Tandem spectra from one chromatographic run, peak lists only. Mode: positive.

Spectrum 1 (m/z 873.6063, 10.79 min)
"m/e","Intensity"
"873.606","100"
"117.091","10"
"175.132","10"
"505.339","9"
"447.295","8"
"621.424","8"
"186.124","8"
"563.379","7"
"853.596","7"
"157.119","7"
"389.250","6"
"99.082","5"
"157.105","5"
"679.448","5"
"273.189","5"
"215.145","5"
"795.539","4"
"737.497","4"
"233.171","4"
"680.457","4"
"506.346","4"
"796.545","4"
"81.030","3"
"87.046","3"
"738.497","3"
"371.241","3"
"871.645","3"

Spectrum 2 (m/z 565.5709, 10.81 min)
"m/e","Intensity"
"282.279","100"
"310.312","88"
"311.317","31"
"327.337","27"
"299.305","26"
"283.281","21"
"281.295","19"
"309.329","19"
"565.566","12"
"328.343","6"
"563.372","5"
"300.308","4"

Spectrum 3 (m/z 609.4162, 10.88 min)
"m/e","Intensity"
"609.416","100"
"282.281","15"
"310.310","14"
"107.967","13"
"438.287","13"
"299.305","13"
"447.294","9"
"563.378","8"
"505.336","8"
"313.198","7"
"389.252","7"
"409.274","6"
"309.333","6"
"565.569","6"
"503.319","6"
"525.862","5"
"117.092","5"
"467.318","5"
"564.375","4"
"115.963","4"
"281.294","4"
"525.349","4"

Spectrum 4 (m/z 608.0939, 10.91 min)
"m/e","Intensity"
"505.336","100"
"447.293","96"
"282.278","77"
"107.965","64"
"563.374","64"
"310.309","58"
"190.904","52"
"175.133","50"
"117.090","46"
"389.248","44"
"157.105","43"
"467.313","41"
"331.211","35"
"438.286","35"
"313.194","30"
"565.571","30"
"322.204","29"
"327.342","28"
"525.359","27"
"281.289","26"
"467.813","26"
"564.389","25"

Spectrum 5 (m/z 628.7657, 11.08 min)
"m/e","Intensity"
"628.760","100"
"355.067","14"
"505.337","12"
"563.370","11"
"158.960","11"
"447.292","10"
"285.007","10"
"467.309","9"
"299.061","9"
"357.064","9"
"90.977","8"
"622.423","7"
"225.045","6"
"621.417","6"
"117.092","6"
"409.261","5"
"356.068","5"

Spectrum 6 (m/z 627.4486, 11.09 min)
"m/e","Intensity"
"624.035","100"
"355.071","88"
"621.425","62"
"447.292","49"
"505.330","49"
"624.437","40"
"496.838","39"
"563.383","39"
"467.305","37"
"223.060","36"
"190.899","35"
"175.134","28"
"322.208","27"
"625.401","27"

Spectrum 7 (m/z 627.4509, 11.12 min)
"m/e","Intensity"
"447.301","100"
"624.036","86"
"621.420","84"
"389.245","71"
"355.072","65"
"625.036","65"
"563.382","56"
"505.333","50"
"175.131","48"
"158.964","46"
"438.297","45"
"525.351","41"
"351.221","40"
"467.311","38"
"624.433","37"
"233.175","34"
"409.770","34"
"299.061","33"
"223.066","31"
"622.415","30"
"467.812","29"
"554.867","29"
"495.324","28"
"525.858","27"
"619.410","25"

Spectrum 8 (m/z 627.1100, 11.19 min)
"m/e","Intensity"
"447.292","100"
"624.035","88"
"563.378","72"
"117.090","67"
"467.313","67"
"175.132","58"
"621.415","54"
"438.287","52"
"389.251","49"
"313.197","48"
"380.244","46"
"505.331","43"
"409.266","40"
"448.297","33"
"438.796","32"
"157.100","29"
"233.174","28"
"525.357","28"
"331.209","26"
"612.412","26"
"506.332","25"
"603.409","25"
"622.418","24"
"371.243","24"
"564.388","22"
"467.804","22"
"158.962","21"
"355.067","21"

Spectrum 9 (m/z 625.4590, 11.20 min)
"m/e","Intensity"
"622.030","100"
"623.033","25"
"540.005","12"
"477.993","5"
"447.291","4"
"389.253","4"
"558.021","4"
"475.993","3"
"621.420","3"
"563.379","3"
"380.244","3"
"393.966","3"
"438.293","3"
"505.333","3"
"331.208","3"
"455.982","2"
"409.267","2"
"313.201","2"

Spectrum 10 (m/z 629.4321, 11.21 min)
"m/e","Intensity"
"629.431","100"
"621.416","14"
"505.337","13"
"447.293","11"
"409.266","9"
"371.241","8"
"563.380","7"
"496.330","7"
"438.288","7"
"351.223","6"
"389.254","6"
"380.248","6"
"186.126","5"
"175.132","5"
"390.254","5"
"429.283","5"
"564.384","4"
"117.092","4"
"467.315","4"
"525.353","4"
"313.197","4"
"157.121","4"
"409.766","3"
"342.223","3"
"506.339","3"
"438.786","3"
"496.826","3"
"158.964","3"

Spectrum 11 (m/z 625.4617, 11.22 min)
"m/e","Intensity"
"622.029","100"
"623.032","31"
"540.007","12"
"477.989","6"
"505.336","5"
"447.292","5"
"558.017","4"
"563.379","4"
"393.975","3"
"621.422","3"
"475.995","3"
"389.252","3"
"186.124","3"
"117.091","3"
"351.224","3"
"541.005","3"
"409.266","2"
"438.292","2"

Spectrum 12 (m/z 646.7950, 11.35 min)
"m/e","Intensity"
"447.290","100"
"563.374","60"
"158.965","55"
"389.249","52"
"409.267","51"
"107.964","46"
"505.341","45"
"380.244","39"
"467.306","37"
"643.783","37"
"409.774","36"
"400.261","35"
"233.172","33"
"525.350","32"
"175.134","30"
"226.950","30"
"206.138","29"
"496.333","29"
"621.419","28"
"554.373","28"

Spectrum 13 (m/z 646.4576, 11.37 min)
"m/e","Intensity"
"505.333","100"
"438.293","97"
"447.290","80"
"563.377","61"
"389.255","60"
"380.248","56"
"409.265","52"
"117.088","47"
"496.335","47"
"158.963","46"
"621.436","45"
"467.315","40"
"429.279","37"
"554.389","37"
"612.412","35"
"439.299","33"
"438.797","32"
"409.768","32"
"506.344","31"
"157.119","31"
"343.223","31"
"331.214","30"
"233.173","28"
"215.140","28"
"525.851","28"
"175.133","28"
"313.196","27"
"186.121","26"

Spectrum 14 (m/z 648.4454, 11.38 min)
"m/e","Intensity"
"648.446","100"
"447.292","10"
"117.092","8"
"380.252","7"
"438.295","6"
"621.421","6"
"563.372","5"
"628.763","5"
"467.307","5"
"525.350","5"
"467.825","4"
"409.269","4"
"186.122","4"
"505.338","4"
"158.967","3"
"389.253","3"
"554.881","3"
"175.135","3"
"371.236","3"
"115.076","3"
"226.956","3"
"313.193","3"
"496.334","3"
"622.428","3"
"107.967","3"
"629.435","3"
"466.308","2"
"487.320","2"

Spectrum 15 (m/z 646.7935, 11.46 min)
"m/e","Intensity"
"447.293","100"
"389.253","92"
"621.421","79"
"505.336","73"
"563.375","53"
"117.090","50"
"467.309","48"
"438.287","48"
"409.268","35"
"186.123","34"
"313.199","34"
"380.247","33"
"506.337","33"
"554.374","32"
"409.771","31"
"342.217","30"
"525.354","30"
"467.813","30"
"496.331","29"
"448.293","28"
"351.225","28"
"429.283","28"
"525.855","27"
"175.135","26"
"554.879","25"
"622.421","23"
"157.100","21"

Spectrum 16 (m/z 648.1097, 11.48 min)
"m/e","Intensity"
"648.110","100"
"447.295","11"
"563.378","6"
"467.314","6"
"389.252","5"
"505.335","5"
"117.090","5"
"175.132","5"
"621.418","5"
"438.288","4"
"313.198","4"
"409.268","4"
"496.332","4"
"380.246","3"
"554.373","3"
"233.177","3"
"525.348","3"
"331.208","3"
"438.790","2"
"467.813","2"
"186.127","2"
"496.834","2"
"99.079","2"
"526.355","2"
"583.396","2"
"380.749","2"
"622.423","2"
"351.226","2"

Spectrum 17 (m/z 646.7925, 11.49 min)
"m/e","Intensity"
"505.333","100"
"447.291","73"
"117.089","72"
"389.251","67"
"563.376","63"
"380.250","59"
"621.416","59"
"409.267","56"
"496.334","47"
"351.226","46"
"438.288","42"
"525.354","37"
"175.131","34"
"313.198","32"
"186.123","31"
"525.853","29"
"467.306","29"
"622.425","28"
"157.104","27"
"429.282","25"
"612.413","24"
"380.750","21"
"233.174","21"
"342.221","20"
"564.387","20"
"158.964","20"
"409.770","20"
"115.075","19"

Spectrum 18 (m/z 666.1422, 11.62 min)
"m/e","Intensity"
"226.950","100"
"158.964","87"
"648.112","49"
"90.976","44"
"389.256","44"
"563.379","37"
"505.328","31"
"621.430","29"
"648.776","29"
"447.289","27"
"663.438","26"
"175.131","24"
"294.942","24"
"648.435","21"
"603.411","20"

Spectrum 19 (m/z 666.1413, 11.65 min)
"m/e","Intensity"
"226.951","100"
"158.965","97"
"505.333","48"
"563.377","43"
"621.415","38"
"663.431","34"
"380.250","33"
"175.131","33"
"438.287","32"
"467.306","31"
"409.273","29"
"157.103","29"
"447.299","28"
"233.177","26"
"115.076","26"
"648.099","25"
"389.255","25"
"496.332","25"
"90.977","23"
"117.091","23"
"129.987","23"
"409.769","23"
"648.439","23"
"438.795","21"
"467.804","21"
"496.837","16"

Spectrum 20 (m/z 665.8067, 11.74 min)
"m/e","Intensity"
"447.293","100"
"226.951","80"
"117.090","78"
"505.332","69"
"158.963","66"
"409.269","60"
"175.133","59"
"621.419","59"
"563.378","52"
"389.253","45"
"157.106","43"
"438.790","41"
"313.197","39"
"186.124","38"
"438.291","38"
"233.173","35"
"467.303","34"
"409.770","33"
"467.813","31"
"380.248","30"
"496.333","27"
"525.347","25"
"342.220","23"
"331.209","23"
"622.415","23"
"525.855","22"
"496.835","22"
"663.425","20"

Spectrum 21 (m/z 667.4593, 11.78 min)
"m/e","Intensity"
"667.458","100"
"447.295","7"
"438.289","7"
"505.338","7"
"621.419","6"
"409.267","6"
"563.377","6"
"117.091","5"
"467.307","4"
"389.251","4"
"226.952","4"
"175.134","3"
"622.427","3"
"380.250","3"
"496.332","3"
"99.080","3"
"158.963","3"
"313.197","3"
"186.126","3"
"371.243","3"
"554.377","3"
"525.359","3"
"525.860","2"
"351.224","2"
"554.884","2"
"496.833","2"
"438.792","2"
"409.776","2"

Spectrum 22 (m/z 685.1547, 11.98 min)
"m/e","Intensity"
"226.952","100"
"117.091","80"
"447.289","73"
"467.313","65"
"621.414","63"
"505.336","61"
"186.124","58"
"409.773","58"
"525.359","57"
"563.375","57"
"679.468","53"
"409.259","50"
"99.079","49"
"438.286","45"
"667.456","44"
"87.044","44"
"389.251","43"
"496.831","38"
"158.963","37"
"467.813","37"
"622.416","36"
"506.325","32"
"448.302","31"
"90.977","31"
"438.791","31"
"107.969","30"
"233.176","29"

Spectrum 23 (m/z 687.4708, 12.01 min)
"m/e","Intensity"
"687.473","100"
"667.458","19"
"667.799","15"
"389.252","14"
"409.264","12"
"668.118","12"
"679.465","11"
"117.090","11"
"505.333","11"
"380.245","11"
"447.292","10"
"496.328","9"
"438.286","9"
"525.357","8"
"158.959","8"
"175.133","8"
"331.210","7"
"621.419","7"
"233.175","7"
"429.283","6"
"467.320","6"
"564.381","6"
"371.243","5"
"157.104","5"
"680.462","5"
"216.925","5"
"563.372","5"
"409.763","5"

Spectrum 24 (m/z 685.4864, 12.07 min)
"m/e","Intensity"
"447.292","100"
"679.459","93"
"226.950","85"
"467.315","78"
"117.090","76"
"409.268","73"
"505.336","67"
"563.377","66"
"380.246","65"
"186.124","65"
"621.426","65"
"496.329","64"
"389.252","60"
"438.285","52"
"467.811","51"
"233.174","50"
"157.125","44"
"87.044","44"
"215.146","39"
"496.834","36"
"670.451","35"
"668.123","35"
"90.978","33"
"680.464","32"
"157.103","29"
"175.133","29"
"351.226","27"
"525.355","25"

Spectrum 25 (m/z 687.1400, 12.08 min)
"m/e","Intensity"
"687.139","100"
"679.463","7"
"438.290","7"
"447.291","6"
"409.269","6"
"621.416","6"
"496.332","6"
"505.336","5"
"563.372","5"
"389.252","5"
"467.314","5"
"117.091","4"
"186.123","4"
"226.952","4"
"351.224","4"
"667.789","3"
"667.451","3"
"525.351","3"
"175.132","3"
"409.765","3"
"99.081","3"
"233.175","3"
"429.289","3"
"81.030","3"
"438.787","3"
"467.811","3"
"87.045","3"
"564.378","2"

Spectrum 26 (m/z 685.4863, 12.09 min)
"m/e","Intensity"
"447.294","100"
"409.264","80"
"679.464","73"
"467.810","65"
"467.303","62"
"438.293","61"
"117.090","60"
"621.419","58"
"505.334","57"
"226.952","54"
"380.247","47"
"496.333","47"
"680.459","39"
"448.298","37"
"563.371","37"
"157.104","34"
"622.422","34"
"389.254","33"
"331.206","33"
"554.370","31"
"438.794","29"
"525.853","29"
"157.123","29"
"525.356","28"
"215.146","27"
"564.375","27"
"371.244","26"
"186.120","25"

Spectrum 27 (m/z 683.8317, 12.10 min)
"m/e","Intensity"
"447.293","100"
"679.466","96"
"496.337","93"
"389.250","84"
"226.952","83"
"438.293","81"
"563.375","74"
"117.092","72"
"505.333","68"
"621.419","66"
"409.268","60"
"525.347","46"
"186.124","44"
"175.135","43"
"467.306","43"
"448.295","43"
"554.378","43"
"429.282","40"
"525.855","39"
"371.240","39"
"680.474","39"
"331.205","38"
"681.469","36"
"233.173","36"
"438.790","32"
"409.769","32"
"90.977","31"
"157.121","31"

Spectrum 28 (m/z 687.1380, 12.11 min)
"m/e","Intensity"
"687.140","100"
"447.295","8"
"117.091","8"
"389.252","6"
"679.457","6"
"467.314","6"
"409.265","5"
"563.377","5"
"505.338","5"
"496.333","5"
"621.418","4"
"467.811","4"
"87.044","4"
"496.836","3"
"351.226","3"
"380.248","3"
"438.288","3"
"438.784","3"
"175.133","2"
"525.351","2"
"612.418","2"
"186.124","2"
"226.951","2"
"680.461","2"
"233.174","2"
"322.210","2"
"313.194","2"
"667.784","2"

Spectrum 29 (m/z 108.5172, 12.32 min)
"m/e","Intensity"
"97.010","100"
"106.016","74"
"57.938","71"
"88.004","50"

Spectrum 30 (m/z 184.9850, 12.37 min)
"m/e","Intensity"
"116.971","100"
"97.969","65"
"113.963","59"
"131.973","29"
"118.966","29"
"117.978","25"
"118.943","22"
"126.967","20"
"136.953","18"
"115.978","11"
"141.959","9"
"128.962","7"
"98.970","7"
"101.950","7"
"127.974","7"
"55.937","6"
"159.971","6"
"90.947","6"
"102.956","5"
"119.975","5"
"74.954","4"
"128.938","4"
"57.938","4"
"132.974","3"
"114.965","3"
"72.937","3"
"108.958","3"
"56.945","3"

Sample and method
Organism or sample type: Rattus norvegicus
Acquired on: impact
Material: cecal content
Method: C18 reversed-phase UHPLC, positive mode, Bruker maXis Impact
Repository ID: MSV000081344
